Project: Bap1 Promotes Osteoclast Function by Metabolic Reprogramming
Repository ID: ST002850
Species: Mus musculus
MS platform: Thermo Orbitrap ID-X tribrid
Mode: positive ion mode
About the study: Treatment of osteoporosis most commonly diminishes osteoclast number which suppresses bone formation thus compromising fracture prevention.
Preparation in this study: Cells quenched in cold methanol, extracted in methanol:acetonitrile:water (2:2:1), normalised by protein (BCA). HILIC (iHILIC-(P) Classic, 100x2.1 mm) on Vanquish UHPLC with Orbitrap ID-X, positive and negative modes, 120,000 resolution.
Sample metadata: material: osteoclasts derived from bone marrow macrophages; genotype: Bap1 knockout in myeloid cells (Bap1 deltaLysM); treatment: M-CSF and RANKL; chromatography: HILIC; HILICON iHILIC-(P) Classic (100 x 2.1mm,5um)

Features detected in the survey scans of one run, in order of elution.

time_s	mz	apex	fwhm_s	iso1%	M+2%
342	98.096	2.1e4	10	-	-
342	276.196	2.0e4	19	-	-
342	129.077	1.7e4	12	-	-
342	169.097	1.6e4	14	-	-
342	128.071	1.6e4	24	-	-
342	215.175	1.6e4	8	-	-
342	330.095	1.5e4	8	-	-
342	365.207	1.2e4	15	-	-
342	70.065	1.1e4	12	-	-
344	378.177	1.4e5	9	20	-
344	185.165	1.3e5	7	-	-
344	295.059	7.8e4	7	-	-
344	268.103	7.7e4	8	-	-
344	362.113	4.2e4	9	-	-
344	416.262	2.9e4	7	-	-
344	245.124	2.8e4	7	-	-
344	406.132	2.8e4	7	-	-
344	126.055	2.4e4	21	-	-
344	122.071	2.2e4	15	-	-
344	112.087	1.9e4	31	-	-
344	239.139	1.7e4	10	-	-
344	114.055	1.5e4	9	-	-
344	250.092	1.3e4	7	-	-
345	122.081	1.4e5	9	-	-
345	146.980	1.2e5	33	-	-
345	348.090	9.8e4	7	-	-
345	116.143	8.8e4	24	-	-
345	673.171	7.4e4	9	-	-
345	86.060	4.9e4	7	-	-
345	389.214	3.7e4	14	-	-
345	272.076	3.7e4	7	-	-
345	503.182	2.4e4	7	-	-
345	252.144	1.9e4	17	-	-
345	116.107	1.5e4	10	-	-
347	241.202	3.3e4	9	-	-
347	278.080	3.2e4	14	-	-
347	235.913	2.3e4	7	-	-
347	86.096	1.7e4	10	-	-
347	248.032	1.5e4	7	-	-
349	655.154	1.5e5	7	-	-
349	230.096	5.8e4	10	-	-
351	615.175	1.5e5	7	-	-
351	179.048	7.5e4	9	-	-
351	479.140	5.1e4	10	-	-
351	233.059	2.5e4	14	-	-
352	132.069	1.0e5	14	-	-
352	132.070	8.4e4	14	-	-
352	132.066	7.7e4	17	-	-
352	149.057	4.9e4	7	-	-
354	343.165	6.4e4	16	-	-
354	565.194	6.3e4	10	-	-
354	115.050	6.1e4	12	-	-
354	605.173	4.3e4	7	-	-
354	439.161	3.7e4	9	-	-
354	131.624	3.0e4	14	-	-
356	184.073	9.3e4	9	-	-
356	93.045	3.9e4	21	-	-
357	635.101	1.3e5	10	-	-
357	132.088	1.2e5	10	-	-
357	259.107	1.1e5	7	-	-
357	283.110	8.8e4	7	-	-
357	361.088	8.4e4	9	-	-
357	112.023	7.1e4	9	-	-
359	88.112	1.4e5	23	-	-
359	92.016	8.5e4	9	-	-
359	72.055	2.3e4	16	-	-
361	154.059	3.1e4	12	-	-
361	72.081	2.9e4	21	-	-
363	83.060	9.9e4	14	-	-
363	336.087	5.6e4	11	-	-
363	326.065	2.2e4	9	-	-
365	173.479	1.1e5	16	-	-
365	282.120	9.6e4	12	-	-
365	743.420	6.1e4	9	122	-
365	157.080	3.3e4	26	-	-
366	150.112	6.9e4	14	-	-
366	162.112	5.7e4	9	-	-
366	310.113	4.0e4	9	-	-
366	134.047	3.1e4	7	-	-
366	245.113	2.0e4	9	-	-
366	111.075	1.6e4	7	-	-
368	116.034	1.6e5	11	-	-
368	73.791	1.2e5	9	-	-
368	74.024	1.2e5	9	-	-
368	282.064	1.1e5	9	-	-
368	686.098	1.1e5	11	-	-
368	73.790	1.0e5	9	-	-
368	130.053	7.9e4	5	-	-
368	242.077	7.3e4	11	-	-
368	87.055	6.2e4	23	-	-
368	274.068	4.0e4	7	-	-
368	332.562	2.5e4	7	-	-
368	542.068	2.2e4	9	-	-
368	107.060	1.8e4	29	-	-
368	138.066	1.8e4	34	-	-
368	724.084	1.8e4	9	-	-
370	147.080	1.4e5	7	-	-
370	148.073	6.6e4	7	-	-
370	162.076	3.1e4	9	-	-
370	293.146	2.5e4	11	-	-
370	131.047	2.0e4	7	-	-
370	169.058	1.4e4	13	-	-
370	136.087	1.2e4	32	-	-
372	219.097	5.9e4	9	-	-
372	306.130	5.4e4	7	-	-
372	331.125	4.4e4	9	-	-
372	189.123	4.2e4	11	-	-
372	147.082	3.4e4	11	-	-
372	473.120	3.2e4	9	-	-
372	476.161	3.2e4	7	-	-
372	192.033	1.9e4	13	-	-
372	128.082	1.9e4	14	-	-
372	85.028	1.3e4	11	-	-
373	156.042	1.6e5	11	-	-
373	360.150	6.8e4	9	-	-
373	365.106	4.3e4	9	-	-
373	148.074	3.5e4	9	-	-
373	427.139	3.4e4	13	-	-
373	113.107	1.7e4	16	-	-
373	127.039	1.5e4	9	-	-
375	367.150	1.4e5	13	19	-
375	271.153	1.0e5	11	26	-
375	88.040	7.8e4	16	-	-
375	541.298	4.3e4	9	-	-
375	235.092	2.8e4	9	-	-
375	569.314	1.5e4	13	82	-
375	103.955	1.1e4	89	-	-
375	123.964	1.1e4	18	-	-
377	168.044	7.3e4	11	-	-
377	90.057	5.2e4	11	-	-
377	117.066	4.7e4	14	-	-
377	173.021	4.4e4	9	-	-
377	72.044	3.5e4	13	-	-
377	90.057	2.6e4	11	-	-
377	365.113	2.2e4	14	-	-
377	69.034	1.8e4	9	-	-
377	396.223	1.3e4	13	-	-
377	217.082	1.1e4	7	-	-
379	405.209	1.2e5	9	-	-
379	98.984	9.9e4	29	-	-
379	115.087	8.7e4	32	-	-
379	206.055	7.8e4	14	-	-
379	194.085	7.2e4	23	-	-
379	393.162	3.2e4	9	-	-
379	247.167	3.2e4	101	-	-
379	339.108	3.0e4	9	-	-
379	458.081	2.5e4	7	-	-
379	166.097	2.2e4	108	-	-
379	284.149	2.2e4	9	-	-
379	118.123	2.2e4	16	-	-
379	274.103	2.1e4	13	-	-
379	118.065	2.1e4	20	-	-
379	232.140	1.9e4	11	-	-
379	160.108	1.9e4	7	-	-
379	432.238	1.1e4	42	-	-
379	471.112	9.4e3	7	-	-
379	100.039	8.3e3	72	-	-
379	85.076	6.7e3	16	-	-
379	301.143	6.6e3	9	-	-
381	414.091	1.2e5	7	-	-
381	184.070	9.8e4	14	-	-
381	176.093	5.6e4	22	-	-
381	125.000	5.0e4	14	-	-
381	184.079	4.8e4	16	-	-
381	86.096	4.6e4	18	-	-
381	185.070	3.2e4	14	-	-
381	196.133	2.0e4	227	-	-
381	348.177	2.0e4	7	-	-
381	342.070	1.8e4	9	-	-
381	227.066	1.6e4	7	-	-
381	282.229	1.6e4	16	-	-
381	427.106	1.5e4	13	-	-
381	190.119	1.3e4	7	-	-
381	340.028	1.1e4	13	-	-
381	247.048	4.8e3	22	-	-
382	508.109	9.6e4	11	13	-
382	184.078	9.5e4	14	-	-
382	400.075	8.9e4	7	-	-
382	345.106	7.5e4	9	-	-
382	430.086	7.0e4	7	-	-
382	649.079	6.6e4	7	-	-
382	347.025	6.3e4	9	-	-
382	231.098	4.4e4	13	-	-
382	213.016	3.2e4	9	-	-
382	266.123	2.4e4	11	-	-
382	666.105	2.2e4	7	-	-
382	286.151	2.0e4	7	-	-
382	264.119	1.3e4	7	-	-
382	671.060	1.3e4	9	-	-
382	568.076	1.2e4	7	-	-
382	102.091	1.2e4	18	-	-
382	187.108	1.1e4	18	-	-
382	95.086	9.7e3	29	-	-
382	168.077	9.6e3	16	-	-
382	131.082	8.7e3	25	-	-
382	174.087	8.5e3	13	-	-
382	115.075	7.9e3	14	-	-
382	119.060	6.4e3	9	-	-
382	336.201	5.6e3	16	-	-
384	271.104	1.1e5	11	-	-
